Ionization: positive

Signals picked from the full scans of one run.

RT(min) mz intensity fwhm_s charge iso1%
24.47 196.006 1.4e5 22 - -
24.47 1498.559 1.4e5 25 - -
24.53 219.019 7.2e5 16 - -
24.53 170.033 5.3e5 44 - -
24.53 221.043 4.7e5 47 - -
24.53 186.058 4.1e5 50 - -
24.53 203.971 3.4e5 31 - -
24.53 170.534 3.3e5 104 - -
24.53 379.014 2.5e5 104 - -
24.53 1491.225 2.3e5 19 - -
24.53 182.190 2.1e5 75 - -
24.58 182.985 7.4e5 22 - -
24.58 218.023 6.8e5 94 - -
24.58 100.510 5.2e5 60 - -
24.58 433.331 3.1e5 69 - -
24.58 143.959 2.8e5 122 - -
24.58 149.023 2.1e5 91 - -
24.63 174.034 5.0e5 35 - -
24.63 293.175 2.2e5 85 - -
24.63 113.060 2.2e5 19 - -
24.63 157.083 2.1e5 31 - -
24.63 144.982 2.1e5 44 - -
24.63 154.990 2.1e5 38 - -
24.63 1498.344 1.3e5 25 - -
24.68 188.054 2.9e5 132 - -
24.68 154.990 2.6e5 78 - -
24.68 203.085 1.9e5 28 - -
24.68 135.945 1.9e5 31 - -
24.73 201.976 5.9e5 22 - -
24.73 170.032 5.5e5 22 - -
24.73 113.964 3.5e5 85 - -
24.73 214.090 3.3e5 25 - -
24.73 157.083 2.9e5 60 - -
24.73 202.011 2.9e5 25 - -
24.73 177.992 2.9e5 16 - -
24.73 207.159 2.3e5 31 - -
24.73 187.082 2.0e5 47 - -
24.73 1493.166 1.5e5 31 - -
24.73 1497.807 1.5e5 47 - -
24.79 139.988 2.3e5 25 - -
